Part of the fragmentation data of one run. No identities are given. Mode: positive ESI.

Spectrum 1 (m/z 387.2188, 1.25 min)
84.0237: 11.1
84.0601: 17.1
86.0767: 33.4
101.0518: 12.5
102.0367: 6.5
110.0507: 7.6
128.0913: 12.1
129.0844: 18.5
130.0327: 7.5
148.0433: 13.5
170.1001: 6.7
173.1151: 48.3
187.0938: 100.0
188.0990: 12.9
197.0948: 9.4
197.1109: 7.4
213.1143: 9.3
215.1279: 16.3

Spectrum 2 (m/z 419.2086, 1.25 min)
84.0245: 26.9
84.0619: 47.3
86.0766: 64.3
110.0533: 58.0
116.0507: 18.5
120.0623: 26.4
127.0678: 20.1
129.0861: 64.3
130.0348: 24.2
147.0606: 17.2
148.0591: 17.7
166.0441: 20.8
179.1055: 27.1
187.0942: 100.0
215.0912: 39.6
221.1201: 25.8
260.1835: 19.6
269.1383: 24.0

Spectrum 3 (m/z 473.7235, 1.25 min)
86.0412: 43.0
86.0764: 100.0
129.0839: 58.0
143.1020: 89.4
157.1189: 67.0
159.0625: 26.9
171.0993: 21.2
177.0715: 24.2
213.1496: 24.6
226.1051: 38.8
244.0830: 22.8
244.1185: 39.7
245.0666: 24.7
262.0941: 28.9
264.0894: 17.8
299.1647: 20.6
388.6718: 52.9
414.1972: 28.6

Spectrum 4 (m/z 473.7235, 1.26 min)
84.0610: 36.0
86.0427: 41.6
86.0762: 91.2
110.0514: 46.5
129.0856: 100.0
143.1027: 90.0
157.1190: 66.3
171.0614: 34.0
177.0757: 41.6
181.0836: 43.3
242.1415: 34.4
244.0879: 48.1
245.0661: 42.1
262.0917: 30.0
299.1639: 48.4
302.0892: 31.4
388.6753: 72.6
414.1878: 34.9

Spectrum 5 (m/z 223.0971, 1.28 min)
84.0242: 3.3
84.0599: 3.9
91.0353: 2.8
93.0502: 3.8
103.0359: 18.0
107.0327: 5.1
110.0528: 2.5
116.0529: 2.9
120.0633: 100.0
121.0698: 3.2
130.0495: 6.7
132.0281: 12.6
133.0311: 2.8
157.0597: 4.5
158.0438: 2.4
175.0694: 4.3
175.1069: 2.9
197.1496: 2.4

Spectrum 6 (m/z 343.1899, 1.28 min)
84.0248: 18.6
84.0610: 24.6
86.0769: 42.8
102.0358: 45.4
110.0533: 22.7
116.0536: 100.0
127.0703: 38.5
129.0861: 19.5
155.0674: 20.2
181.0840: 11.8
185.1526: 12.1
187.0948: 82.0
201.1107: 66.8
202.1148: 11.6
209.0789: 20.2
227.0909: 71.3
229.1068: 19.7
244.1168: 43.9

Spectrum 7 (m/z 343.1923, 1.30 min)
84.0239: 39.2
84.0603: 42.7
86.0762: 49.5
102.0371: 65.3
110.0529: 20.1
116.0536: 100.0
127.0693: 35.6
129.0845: 28.8
155.0655: 25.9
156.0880: 10.4
157.1201: 10.8
181.0836: 13.0
187.0973: 59.0
201.1112: 43.9
226.1411: 10.6
227.0912: 39.3
229.1075: 14.4
244.1174: 58.0

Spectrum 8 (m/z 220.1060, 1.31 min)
84.0613: 26.7
93.0522: 12.3
95.0421: 9.0
103.0368: 21.9
110.0541: 53.1
111.0532: 10.5
112.0704: 18.0
120.0639: 100.0
130.0497: 25.8
131.0522: 9.6
132.0314: 19.0
132.0848: 12.4
134.0432: 9.6
142.0706: 9.7
156.0649: 20.8
157.0671: 8.8
157.9988: 9.1
158.0461: 29.7

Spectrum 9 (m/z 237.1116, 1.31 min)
84.0605: 19.9
86.0761: 19.2
98.0418: 2.9
103.0356: 4.7
105.0282: 3.0
110.0515: 9.8
112.0714: 5.9
120.0634: 100.0
121.0670: 5.6
129.0852: 8.8
138.0436: 3.3
140.0661: 3.7
147.0941: 6.7
169.0916: 3.6
173.1162: 3.3
175.1028: 4.6
181.0791: 3.3
211.1059: 3.9

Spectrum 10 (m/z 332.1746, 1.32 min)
84.0241: 20.9
84.0613: 8.7
86.0765: 100.0
87.0797: 7.5
90.0349: 13.7
102.0358: 11.6
110.0531: 12.1
120.0632: 7.7
122.0433: 18.8
129.0850: 18.2
132.0630: 8.4
143.1021: 10.6
155.0637: 5.8
198.1099: 7.0
200.0932: 17.9
201.0753: 37.4
202.0788: 6.9
215.1286: 33.4

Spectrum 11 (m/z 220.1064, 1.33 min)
84.0620: 11.1
85.0464: 18.9
86.0765: 35.1
90.0354: 18.6
98.0043: 15.7
103.0354: 29.2
110.0503: 28.1
111.0555: 11.4
114.0467: 12.2
120.0646: 100.0
124.0602: 35.7
130.0476: 23.5
132.0873: 14.3
136.0739: 11.8
142.0682: 20.9
157.0583: 13.7
158.0452: 42.8
175.0761: 16.8

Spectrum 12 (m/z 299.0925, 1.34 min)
84.0236: 21.2
84.0618: 39.2
86.0399: 26.0
86.0768: 88.1
93.0503: 17.6
110.0518: 51.1
120.0666: 25.9
129.0846: 57.4
136.0474: 28.0
138.0780: 19.5
141.0838: 18.0
144.0869: 21.6
155.1058: 78.6
156.0610: 36.5
159.0769: 25.4
172.0845: 63.6
173.1156: 48.3
201.1123: 100.0

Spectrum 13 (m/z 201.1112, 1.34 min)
80.0282: 6.8
84.0607: 13.4
84.9379: 6.2
86.0769: 100.0
90.9264: 6.6
91.0326: 7.9
96.0617: 6.4
100.0027: 9.1
128.9343: 29.3
131.9593: 7.6
132.0869: 15.7
138.0744: 12.6
142.0175: 9.2
153.0883: 10.0
174.9586: 7.2
175.1049: 10.8
182.9858: 7.5
201.1128: 7.2

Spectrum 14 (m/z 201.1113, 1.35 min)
80.0280: 16.0
84.0600: 18.7
86.0773: 100.0
96.9893: 7.6
110.0523: 20.1
112.0690: 10.8
112.0929: 7.6
116.0888: 7.3
123.0928: 8.0
127.9998: 7.0
128.0966: 11.6
128.9381: 13.7
139.0343: 9.6
142.0163: 11.4
153.0866: 17.3
173.1194: 10.6
175.1080: 25.4
176.9719: 9.8

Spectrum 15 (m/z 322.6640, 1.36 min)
84.0612: 7.4
86.0401: 55.2
86.0763: 46.7
87.0835: 7.6
101.0913: 7.1
112.0682: 7.0
129.0846: 12.5
143.0654: 16.8
143.1013: 100.0
158.0773: 10.9
159.0641: 9.6
171.0624: 10.6
173.1152: 17.2
175.1028: 44.7
201.1124: 8.4
241.1180: 7.5
283.1605: 7.3
304.1589: 8.8

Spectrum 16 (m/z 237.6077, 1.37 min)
84.0240: 7.4
84.0602: 34.1
86.0407: 10.3
91.0348: 5.8
110.0546: 17.1
112.0654: 8.9
116.0553: 8.4
120.0635: 100.0
121.0663: 11.9
129.0846: 11.6
130.0739: 14.7
136.0612: 13.8
157.0997: 8.2
175.1053: 9.1
183.1367: 6.0
195.0261: 6.0
218.1358: 5.6
229.0364: 5.6

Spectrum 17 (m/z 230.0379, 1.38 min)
84.0243: 12.5
84.0621: 27.9
85.0081: 71.4
86.0761: 20.8
100.0044: 35.6
110.0511: 24.8
115.0040: 33.7
126.0381: 100.0
130.0172: 15.9
132.0697: 12.1
138.0203: 23.0
140.0564: 18.1
156.0332: 15.7
173.0679: 13.9
182.0907: 16.0
184.0302: 90.5
202.0459: 13.7
230.0412: 17.0

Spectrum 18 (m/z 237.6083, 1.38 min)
84.0618: 42.2
86.0735: 12.5
102.0372: 13.8
111.0555: 12.9
116.0558: 11.1
120.0625: 100.0
125.0903: 10.2
129.0872: 37.1
130.0464: 15.2
132.0674: 23.3
141.0896: 13.8
162.0765: 14.7
163.0714: 11.5
166.0079: 10.4
175.1059: 28.1
179.0879: 10.2
187.0972: 15.9
201.1113: 15.2

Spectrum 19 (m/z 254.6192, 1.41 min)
84.0246: 24.0
84.0601: 28.4
86.0773: 20.5
93.0506: 7.3
110.0536: 100.0
111.0564: 11.2
122.0555: 4.6
129.0849: 17.7
136.0597: 5.3
150.0607: 5.4
166.0443: 9.9
181.0916: 4.8
195.1022: 22.1
196.1029: 5.4
210.1087: 8.0
227.1016: 16.4
238.1152: 6.6
251.1376: 4.7

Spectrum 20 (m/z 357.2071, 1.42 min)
84.0232: 13.1
84.0602: 55.7
86.0405: 18.7
86.0763: 47.9
110.0531: 24.6
129.0853: 100.0
130.0329: 27.7
133.0442: 11.7
143.1016: 20.8
147.0599: 23.1
148.0400: 20.5
183.1370: 46.0
186.1123: 11.9
189.0727: 50.5
227.0975: 12.3
240.1256: 18.3
244.1204: 58.8
245.1229: 17.3

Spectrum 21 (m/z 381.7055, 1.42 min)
84.0584: 17.9
86.0763: 32.6
101.0547: 22.1
110.0536: 23.6
120.0637: 21.4
129.0854: 64.4
130.0332: 13.7
136.0599: 100.0
147.0281: 17.6
156.0617: 19.8
181.0826: 31.2
201.0726: 17.3
211.1086: 15.3
215.1288: 47.8
239.1380: 15.4
240.1232: 35.4
297.1404: 25.0
349.1330: 13.7

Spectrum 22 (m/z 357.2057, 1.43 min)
84.0605: 50.8
86.0386: 13.6
86.0766: 100.0
110.0525: 30.1
129.0860: 59.2
130.0336: 23.2
136.0577: 10.3
147.0632: 20.9
157.0903: 10.1
183.1080: 9.3
183.1376: 22.5
185.1485: 18.8
189.0706: 18.2
211.1335: 13.2
240.1211: 14.0
244.1175: 48.5
258.1299: 10.8
357.2066: 15.4

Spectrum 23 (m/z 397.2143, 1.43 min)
84.0238: 27.8
84.0614: 28.4
86.0771: 35.6
110.0539: 100.0
120.0639: 17.7
136.0586: 29.6
138.0377: 22.0
143.1016: 31.1
147.0432: 38.5
155.0692: 25.1
156.0607: 27.1
175.1055: 22.6
182.0675: 22.8
215.1248: 23.0
227.1022: 29.8
295.1528: 19.5
311.1557: 26.5
326.1149: 18.3

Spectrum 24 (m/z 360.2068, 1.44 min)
84.0255: 13.9
84.0615: 30.3
86.0398: 16.6
86.0758: 100.0
110.0547: 6.4
112.0686: 9.8
120.0621: 6.4
129.0863: 20.4
130.0327: 9.5
130.0739: 6.6
147.0609: 12.2
148.0438: 26.7
183.1340: 9.2
184.0996: 6.6
185.1519: 44.7
189.0722: 13.6
213.1506: 9.6
247.1145: 13.8

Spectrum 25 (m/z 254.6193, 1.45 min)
83.0393: 3.4
84.0246: 53.4
84.0600: 6.3
86.0759: 17.2
95.0421: 4.0
110.0531: 100.0
111.0539: 5.2
113.0537: 3.5
120.0630: 3.4
129.0827: 6.6
138.0500: 5.7
141.0483: 4.3
166.0472: 6.1
181.1062: 3.1
195.1028: 6.2
209.0921: 3.0
223.1415: 4.0
227.1032: 14.7

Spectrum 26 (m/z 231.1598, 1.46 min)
84.0607: 11.4
85.0086: 74.3
86.0759: 100.0
86.9711: 9.2
87.0811: 9.3
100.0008: 6.8
103.0327: 6.5
104.9804: 7.7
110.0546: 12.7
113.0162: 8.5
113.0705: 4.7
126.0357: 5.7
140.0552: 8.9
156.0320: 4.6
174.1126: 5.1
175.1073: 7.6
181.0837: 7.8
184.0331: 18.7

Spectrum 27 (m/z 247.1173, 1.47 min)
84.0612: 17.0
85.0197: 5.7
86.0770: 100.0
87.0349: 13.9
96.0630: 6.2
110.0529: 12.8
116.0521: 29.9
120.0616: 5.4
129.0881: 16.9
130.0697: 6.9
132.0858: 40.1
141.0887: 5.1
143.0736: 5.2
155.0995: 11.0
182.9862: 5.4
189.1101: 6.1
197.0871: 5.2
201.1093: 5.3

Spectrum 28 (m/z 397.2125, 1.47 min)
84.0596: 33.2
86.0415: 21.7
86.0766: 68.3
110.0530: 100.0
120.0630: 43.2
122.0500: 14.5
127.0699: 18.3
129.0883: 17.7
143.1036: 32.8
155.0713: 24.0
168.0554: 20.6
192.0584: 14.5
197.1153: 16.2
221.0825: 20.9
227.0977: 27.0
230.1063: 20.0
293.1379: 20.9
311.1484: 30.9

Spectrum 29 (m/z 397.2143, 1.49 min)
84.0600: 29.9
86.0772: 48.3
102.0378: 28.3
108.0250: 20.1
110.0527: 100.0
120.0616: 24.6
127.0675: 19.9
129.0850: 16.8
132.0852: 18.7
138.0397: 15.1
155.0681: 18.0
156.0627: 15.8
166.0374: 15.0
227.1022: 36.1
245.1331: 14.4
258.1199: 14.4
290.1536: 21.5
311.1498: 32.5

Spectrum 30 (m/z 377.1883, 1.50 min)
84.0238: 8.5
86.0768: 9.1
102.0380: 11.1
110.0522: 17.7
116.0511: 11.5
119.0338: 8.8
129.0873: 15.8
136.0596: 10.5
150.0750: 23.6
180.0885: 16.1
181.0835: 14.0
184.0818: 12.5
198.0961: 18.2
216.1112: 100.0
217.1197: 9.3
232.1013: 7.6
293.1409: 26.0
341.1646: 35.8

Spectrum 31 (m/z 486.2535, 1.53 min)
84.0237: 15.3
84.0602: 25.8
86.0388: 14.5
86.0775: 28.7
129.0842: 24.7
130.0333: 25.3
131.1014: 45.4
155.0638: 13.4
171.0611: 17.2
185.0780: 13.6
186.0728: 13.5
186.1141: 13.2
187.0557: 12.8
187.0957: 21.6
197.0875: 13.0
231.0295: 11.7
245.1017: 100.0
246.1045: 12.8

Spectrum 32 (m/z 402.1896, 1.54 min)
84.0602: 100.0
102.0363: 60.2
110.0543: 43.0
116.0552: 33.3
129.0856: 62.4
130.0328: 51.9
148.0460: 36.4
171.0635: 46.2
173.0793: 50.6
185.0774: 28.4
197.1159: 31.8
215.1254: 68.5
221.1192: 68.2
241.1084: 25.7
251.1280: 29.6
269.1434: 37.9
320.1884: 35.0
373.1674: 29.1

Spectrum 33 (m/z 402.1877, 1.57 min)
84.0244: 37.9
84.0604: 100.0
86.0763: 20.1
102.0361: 30.6
127.0700: 33.2
129.0845: 46.3
130.0322: 41.8
148.0436: 44.3
175.1066: 24.3
181.1213: 21.4
185.0823: 20.7
235.0827: 43.9
240.1257: 31.2
251.1270: 20.5
258.1369: 24.6
332.1378: 24.2
356.1346: 30.2
373.1624: 22.7

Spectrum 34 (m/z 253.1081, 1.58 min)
84.0241: 4.7
84.0616: 6.4
86.0758: 3.0
103.0359: 4.8
107.0306: 2.1
110.0537: 12.6
120.0637: 100.0
121.0674: 8.8
129.0855: 2.7
131.0326: 2.9
132.0630: 2.6
144.0645: 5.7
148.0594: 3.2
149.0445: 2.8
166.0721: 13.1
167.0710: 2.5
167.1012: 2.1
207.1045: 2.5

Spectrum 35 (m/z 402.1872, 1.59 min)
84.0257: 23.8
84.0607: 71.3
86.0403: 19.9
86.0771: 26.3
102.0366: 32.3
110.0541: 21.6
129.0887: 15.1
130.0339: 38.4
148.0452: 100.0
157.0822: 16.6
173.0763: 36.5
197.1169: 19.7
217.0699: 14.9
235.0830: 16.3
258.1318: 16.5
332.1389: 19.9
355.1517: 22.4
373.1665: 35.2

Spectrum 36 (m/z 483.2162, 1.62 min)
84.0238: 24.9
84.0616: 20.3
86.0767: 43.4
117.0520: 24.2
129.0865: 21.0
131.1018: 46.3
148.0450: 60.7
155.0682: 21.0
166.0739: 25.6
185.0854: 29.2
187.0961: 23.7
225.1170: 27.2
235.0823: 32.0
240.1212: 23.3
245.1048: 100.0
303.0941: 21.9
332.1465: 25.6
481.1896: 26.2

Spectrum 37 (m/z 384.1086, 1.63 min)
84.0242: 14.3
84.0606: 18.4
119.0327: 11.8
129.0489: 8.9
129.0858: 36.2
136.0592: 85.2
137.0649: 8.4
147.0281: 11.5
162.0629: 24.0
188.0420: 13.5
192.0383: 10.3
206.0560: 12.4
215.1274: 25.1
234.0509: 15.8
240.1233: 11.8
252.0623: 100.0
253.0660: 11.8
286.1411: 8.4

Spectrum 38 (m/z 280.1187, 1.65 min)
84.0616: 5.5
87.0363: 4.5
91.0352: 33.2
107.0304: 4.7
112.0043: 5.0
116.0530: 33.6
119.0326: 18.6
120.0646: 16.3
130.0162: 8.3
136.0597: 100.0
137.0625: 11.1
158.0124: 10.4
172.0621: 3.9
175.0735: 19.5
182.0453: 5.2
200.0575: 23.5
201.0629: 4.3
235.0735: 3.8

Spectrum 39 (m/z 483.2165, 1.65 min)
84.0255: 25.2
84.0597: 20.0
86.0783: 24.0
116.0513: 15.4
129.0876: 16.9
148.0456: 26.3
157.0848: 23.0
167.0674: 19.1
171.0641: 30.1
185.0773: 20.5
228.1178: 15.6
235.0788: 31.8
242.1401: 27.8
244.1147: 14.2
245.1012: 100.0
332.1367: 21.1
354.1261: 42.5
396.1668: 21.2

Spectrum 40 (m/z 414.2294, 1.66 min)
84.0240: 16.2
84.0596: 13.9
86.0763: 12.0
102.0366: 15.6
127.0708: 37.2
130.0332: 30.6
143.1053: 17.3
147.0607: 31.1
155.0670: 100.0
187.0946: 34.5
203.0896: 11.1
235.1035: 10.2
244.1226: 19.4
260.1526: 11.7
268.1566: 13.3
286.1401: 10.1
368.1941: 12.1
414.2279: 18.4

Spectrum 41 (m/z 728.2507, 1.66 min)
84.0244: 36.9
101.0541: 24.9
102.0350: 18.2
130.0312: 30.6
147.0588: 42.3
198.1128: 19.2
244.0818: 21.1
262.0934: 100.0
263.0965: 35.0
279.1310: 17.6
444.2411: 24.4
535.7268: 18.7
657.2389: 22.8
670.7615: 33.9
671.2639: 19.8
679.2631: 51.5
679.7573: 22.8
726.3416: 29.8

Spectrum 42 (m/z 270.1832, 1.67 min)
84.0607: 4.5
85.0195: 2.7
86.0768: 8.9
98.0410: 27.9
112.0680: 4.1
115.0695: 2.7
138.1129: 8.4
141.0861: 10.0
155.0674: 2.8
165.1246: 2.7
166.1082: 10.7
182.1505: 2.4
183.1361: 61.4
184.1380: 3.2
211.1322: 100.0
212.1339: 6.4
253.1536: 8.2
270.1837: 17.5

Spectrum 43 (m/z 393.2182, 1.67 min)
86.0767: 29.5
110.0536: 8.4
128.0907: 9.8
164.0928: 53.7
178.1111: 9.4
194.1028: 11.7
196.1194: 21.4
212.1163: 32.0
216.1086: 12.6
230.1278: 100.0
231.1607: 18.2
258.1250: 6.9
309.1751: 65.1
310.1751: 17.5
355.1774: 8.9
357.1953: 36.5
358.1962: 8.4
375.2116: 15.9

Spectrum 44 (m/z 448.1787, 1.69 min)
84.0248: 29.4
86.0775: 19.4
129.0853: 16.4
130.0470: 32.0
131.0523: 17.5
147.0617: 15.3
159.0768: 100.0
160.0804: 23.3
170.0473: 39.7
187.0947: 17.8
188.0822: 19.4
227.0524: 17.5
227.1286: 25.6
230.1313: 14.7
232.1069: 17.8
285.0771: 20.4
302.1100: 15.2
330.2008: 55.4

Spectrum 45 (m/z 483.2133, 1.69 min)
110.0522: 30.1
130.0326: 28.3
144.0612: 21.7
148.0476: 25.0
185.0827: 17.2
187.0955: 14.9
212.0725: 13.9
237.0723: 18.0
239.0907: 23.4
242.1350: 16.7
245.1026: 100.0
268.1121: 19.0
281.1105: 15.7
297.1330: 14.1
303.1306: 16.8
354.1244: 18.8
451.1854: 15.7
481.1956: 23.4

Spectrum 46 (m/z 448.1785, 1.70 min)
84.0237: 38.6
129.0839: 50.2
130.0329: 64.6
130.0476: 72.7
142.0516: 27.8
147.0608: 52.1
159.0753: 95.4
170.0504: 31.2
171.0659: 37.0
185.0385: 33.8
199.0995: 32.9
202.0699: 58.1
217.1178: 41.2
227.1297: 51.6
262.0964: 44.4
285.0778: 26.4
330.2054: 100.0
431.1544: 23.8

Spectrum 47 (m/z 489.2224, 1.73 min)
84.0242: 45.1
86.0762: 89.0
101.0516: 39.2
129.0837: 32.3
140.0542: 32.0
141.0485: 24.4
155.0680: 28.5
168.0512: 32.0
185.0803: 28.3
203.0912: 93.5
217.0704: 24.4
227.0560: 50.2
231.0868: 38.7
245.0651: 100.0
245.1012: 36.8
262.1301: 71.8
372.1785: 25.2
373.1682: 42.3

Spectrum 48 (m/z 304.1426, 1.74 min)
84.0236: 17.7
84.0595: 16.8
86.0768: 100.0
93.0254: 9.3
99.0389: 7.6
120.0632: 12.4
127.0716: 14.3
129.0866: 13.7
132.0856: 31.3
141.0872: 8.7
143.1036: 31.7
145.0459: 30.5
159.0960: 12.8
167.1003: 15.2
183.9920: 10.7
189.1121: 9.4
197.0889: 14.7
276.1249: 7.1

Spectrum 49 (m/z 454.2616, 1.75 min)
84.0595: 14.4
86.0747: 8.7
120.0631: 12.3
129.0859: 39.1
130.0906: 11.1
155.0677: 10.2
181.1199: 8.3
191.1054: 7.8
215.1277: 100.0
222.1135: 10.0
240.1242: 10.0
241.1293: 9.5
244.1175: 17.3
254.1442: 7.8
294.1717: 11.3
309.1829: 7.6
337.1801: 9.3
454.2585: 8.8

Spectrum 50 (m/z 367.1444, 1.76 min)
85.0102: 14.0
86.0763: 13.3
110.0535: 17.4
118.0478: 25.3
130.0480: 27.2
132.0643: 13.6
144.0632: 38.6
146.0445: 79.3
156.0653: 30.4
172.0463: 22.8
178.1190: 14.3
188.0576: 100.0
202.0728: 13.2
218.0570: 23.2
229.0845: 47.7
258.1019: 21.7
303.1222: 17.1
332.1055: 40.6

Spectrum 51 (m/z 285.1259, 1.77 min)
82.0325: 9.7
83.0378: 9.8
84.0225: 6.7
84.0617: 13.8
93.0240: 8.4
110.0534: 100.0
116.0526: 24.8
120.0628: 58.1
129.0856: 8.4
130.0505: 8.5
136.0613: 6.1
143.1019: 5.7
209.0912: 6.7
212.1086: 21.9
224.1045: 10.4
257.1304: 8.7
268.1041: 7.6
271.0847: 5.2

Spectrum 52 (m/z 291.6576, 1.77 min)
84.0237: 37.7
84.0612: 58.4
86.0767: 37.9
110.0514: 25.8
127.0736: 15.3
129.0869: 100.0
130.0893: 21.2
139.0701: 15.2
155.1031: 13.3
156.0622: 14.1
157.0826: 16.0
195.0648: 15.0
195.0990: 19.2
212.0880: 14.9
215.1253: 50.6
240.1220: 35.3
244.1534: 37.4
260.1361: 22.7

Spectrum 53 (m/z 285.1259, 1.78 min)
82.0332: 13.6
83.0413: 9.2
86.0787: 5.4
110.0533: 100.0
116.0549: 13.3
120.0645: 28.2
125.0547: 7.2
127.0697: 5.5
129.0857: 14.9
143.1046: 9.0
166.0462: 8.0
183.0809: 6.3
211.0806: 5.3
212.1062: 41.4
213.1084: 5.3
257.1281: 7.5
268.0967: 14.1
285.1238: 35.4

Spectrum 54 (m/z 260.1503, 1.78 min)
84.0269: 19.6
84.0609: 28.7
86.0763: 100.0
87.0459: 7.5
95.0411: 8.8
101.0500: 11.5
102.0466: 7.1
110.0532: 15.2
129.0850: 18.2
130.0460: 9.4
132.0863: 51.7
133.0882: 13.2
136.0580: 9.5
138.9958: 8.0
143.1026: 42.8
144.1085: 8.7
189.1110: 22.4
224.0869: 7.5

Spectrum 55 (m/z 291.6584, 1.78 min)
84.0239: 65.3
84.0617: 41.9
86.0764: 51.2
110.0531: 32.9
118.0689: 11.1
120.0632: 20.6
129.0479: 21.9
129.0856: 100.0
130.0849: 14.0
143.1036: 30.1
147.0993: 13.0
170.0441: 13.9
172.0902: 13.0
183.0968: 11.2
215.1274: 49.2
240.1232: 42.0
244.1563: 21.2
254.1375: 11.4

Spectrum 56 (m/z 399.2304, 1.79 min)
84.0236: 29.3
84.0609: 57.8
86.0752: 50.8
102.0365: 66.8
110.0536: 36.3
129.0454: 40.7
129.0844: 56.7
141.0865: 36.3
155.0674: 50.2
158.0780: 100.0
175.1040: 75.4
187.0950: 46.6
197.1166: 94.3
199.0571: 32.4
225.1163: 29.0
240.1200: 27.0
315.1289: 48.7
399.2266: 95.1

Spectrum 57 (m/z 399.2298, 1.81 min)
84.0243: 32.9
84.0610: 38.3
86.0394: 12.6
86.0770: 58.0
110.0534: 25.5
112.0694: 24.5
116.0522: 20.7
127.0333: 12.6
127.0692: 42.0
129.0488: 30.4
129.0851: 53.5
133.0807: 17.0
136.0556: 15.6
158.0784: 78.2
175.1042: 49.8
187.0940: 15.5
197.1140: 60.2
399.2281: 100.0

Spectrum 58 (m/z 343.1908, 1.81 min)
84.0604: 40.3
86.0770: 35.6
97.0133: 10.4
110.0534: 43.4
115.0681: 13.8
120.0628: 10.8
127.0692: 100.0
129.0834: 43.2
130.0354: 16.7
141.0978: 9.6
147.0965: 16.4
155.0657: 92.9
173.0836: 13.5
183.1379: 16.5
203.0671: 9.6
227.1033: 16.1
237.0762: 10.1
244.1513: 14.2

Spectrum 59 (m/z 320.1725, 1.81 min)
84.0236: 58.7
84.0598: 22.9
85.0077: 22.6
86.0768: 100.0
110.0539: 40.5
115.0737: 24.7
116.0536: 50.1
129.0860: 69.6
130.0509: 28.8
132.0681: 27.8
132.0843: 30.1
156.0635: 21.6
159.0610: 26.0
161.0759: 42.6
167.0642: 30.4
173.1125: 74.3
195.0645: 36.4
219.1210: 37.7

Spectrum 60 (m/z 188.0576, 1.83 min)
84.9394: 4.3
91.0345: 20.9
103.0370: 3.9
115.0368: 23.3
116.0440: 6.4
117.0411: 9.1
117.0519: 9.9
118.0480: 100.0
119.0515: 8.7
120.0651: 2.2
128.0429: 2.2
142.0491: 18.8
143.0577: 36.8
144.0638: 18.7
145.0652: 3.7
146.0443: 31.5
147.0485: 5.4
170.0459: 7.2

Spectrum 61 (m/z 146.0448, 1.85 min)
81.0120: 7.3
84.9407: 5.6
88.9714: 5.6
90.0263: 9.3
91.0344: 100.0
92.0380: 5.1
96.9881: 5.7
103.0372: 12.1
111.9999: 5.9
112.0938: 4.8
115.0372: 30.8
116.0419: 10.8
117.0418: 64.2
118.0480: 70.8
119.0494: 9.8
143.0576: 48.9
144.0661: 26.1
146.0433: 6.4

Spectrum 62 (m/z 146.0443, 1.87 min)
84.9385: 5.4
89.0192: 2.8
90.0291: 3.1
91.0346: 100.0
92.0365: 8.3
105.0338: 2.1
115.0358: 5.3
116.0361: 5.8
117.0396: 41.6
118.0476: 75.0
127.0312: 2.5
128.0186: 2.2
129.0418: 4.8
143.0571: 27.7
144.0641: 38.6
146.0422: 2.8

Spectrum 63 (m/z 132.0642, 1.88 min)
77.0184: 11.9
78.0190: 5.2
79.0338: 10.1
80.0305: 7.0
89.0212: 7.1
90.0271: 9.4
93.0407: 5.4
95.0302: 4.9
103.0369: 17.4
105.0221: 2.9
105.0519: 8.9
106.0504: 6.8
115.0363: 47.4
116.0398: 9.8
117.0402: 100.0
118.0418: 9.8
130.0487: 50.5
132.0645: 42.1

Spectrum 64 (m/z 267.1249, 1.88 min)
84.0600: 8.7
91.0350: 7.5
98.0413: 13.3
103.0362: 8.9
118.0486: 5.6
120.0639: 100.0
121.0676: 8.6
129.0522: 7.9
141.0854: 7.8
144.0680: 6.2
146.0458: 13.8
154.9933: 6.2
156.0910: 7.4
166.0719: 10.4
175.1037: 5.5
183.1350: 12.9
188.0623: 10.7
211.1332: 17.6

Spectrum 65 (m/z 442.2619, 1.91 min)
86.0756: 22.9
129.0854: 14.4
130.0728: 6.2
133.0426: 9.1
136.0559: 7.6
153.0884: 6.6
155.0657: 11.9
167.0653: 6.4
185.1515: 20.8
213.0771: 30.3
214.1113: 6.6
230.1034: 100.0
231.1036: 11.5
240.1490: 6.3
246.0638: 7.0
269.2686: 6.8
347.1624: 7.2
440.1225: 8.5

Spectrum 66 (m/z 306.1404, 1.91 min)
84.0247: 10.9
86.0760: 7.3
98.0423: 13.6
104.0338: 8.6
120.0627: 16.1
129.0853: 41.3
130.0473: 8.6
133.0146: 11.3
136.0605: 6.9
150.0429: 8.6
172.0991: 8.9
175.0725: 12.4
188.0562: 7.7
200.0944: 16.3
217.1221: 64.3
245.1173: 100.0
246.1226: 8.9
304.1695: 11.1

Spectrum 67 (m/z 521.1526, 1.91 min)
84.0236: 13.0
102.0364: 15.6
104.9813: 8.5
146.0114: 100.0
147.0171: 9.1
148.0438: 23.4
156.0600: 9.1
188.0572: 20.6
215.1276: 20.2
216.1272: 10.4
217.0528: 63.8
219.0529: 10.3
231.0808: 8.8
241.0708: 38.3
244.1212: 8.4
245.0510: 42.8
259.0822: 39.6
374.1128: 8.5

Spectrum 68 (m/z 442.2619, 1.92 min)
86.0773: 9.8
102.0383: 8.5
115.0362: 5.2
127.0687: 8.1
129.0857: 14.1
130.0340: 5.4
133.0461: 13.1
167.0717: 5.3
185.1500: 11.0
186.1536: 8.5
212.0938: 10.2
213.0767: 21.4
230.1017: 100.0
231.1061: 12.6
244.1243: 6.3
327.1670: 9.4
329.1844: 6.0
368.1989: 5.3

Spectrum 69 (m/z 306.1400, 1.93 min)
86.0774: 12.6
91.0359: 20.0
98.0404: 24.2
104.0353: 12.5
120.0633: 23.8
129.0857: 77.4
133.0129: 17.9
150.0437: 10.0
172.0957: 8.4
175.0742: 21.8
200.0973: 27.3
217.1219: 78.2
244.1363: 7.1
245.1181: 100.0
246.1220: 14.4
267.0555: 8.6
285.0698: 8.1
304.1682: 20.3

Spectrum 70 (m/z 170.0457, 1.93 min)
91.0335: 2.9
98.0775: 3.1
114.0968: 3.8
115.0372: 100.0
116.0362: 14.7
123.9431: 3.8
128.0400: 2.5
134.0449: 3.6
141.0400: 7.3
141.0754: 3.4
142.0485: 12.9
143.0559: 2.6
143.0981: 7.3
170.0468: 52.7

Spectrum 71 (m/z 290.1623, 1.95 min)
84.0241: 72.6
84.0607: 75.0
86.0769: 100.0
102.0354: 11.9
110.0529: 51.2
112.0692: 13.9
113.0524: 39.1
129.0866: 69.8
132.0869: 65.1
143.1034: 99.5
146.0455: 16.1
159.0640: 13.3
188.0576: 17.6
189.1120: 51.4
192.0204: 17.2
215.1285: 24.9
219.1524: 15.5
243.0290: 13.3

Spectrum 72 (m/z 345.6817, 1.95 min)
86.0764: 36.9
102.0368: 42.9
116.0519: 22.5
118.0687: 27.1
127.0707: 37.9
129.0854: 23.4
147.0956: 30.2
155.0670: 100.0
157.0824: 54.2
157.1174: 26.2
171.0610: 30.1
173.0749: 22.2
173.1163: 48.6
183.0989: 93.2
189.0759: 33.7
201.1124: 99.9
205.0869: 60.9
262.1283: 36.1

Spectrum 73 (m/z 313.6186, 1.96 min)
84.0595: 19.9
86.0778: 20.9
110.0542: 48.7
116.0542: 28.8
119.0269: 18.8
129.0500: 20.2
129.0883: 38.5
136.0601: 100.0
137.0625: 29.8
163.0772: 21.2
173.1094: 21.7
191.0652: 18.8
196.0441: 19.4
197.0901: 17.5
197.1168: 20.7
205.0864: 30.1
226.1459: 20.7
291.0921: 17.0

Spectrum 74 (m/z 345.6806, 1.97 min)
84.0245: 28.3
84.0618: 35.9
86.0770: 100.0
110.0534: 19.3
116.0530: 42.3
118.0681: 25.3
127.0702: 54.9
129.0868: 31.0
130.0684: 22.2
155.0654: 67.0
156.0875: 16.1
157.0836: 89.7
173.1135: 42.7
183.0987: 55.1
189.0701: 18.0
201.1132: 58.6
205.0885: 44.7
262.1285: 30.7

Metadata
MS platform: maXis
Medium: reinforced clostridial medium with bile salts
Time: 72 h anaerobic incubation
Method: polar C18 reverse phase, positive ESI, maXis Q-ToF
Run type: medium control
Extract: methanol
Strain: Propionibacterium acnes HL025PA1
Project: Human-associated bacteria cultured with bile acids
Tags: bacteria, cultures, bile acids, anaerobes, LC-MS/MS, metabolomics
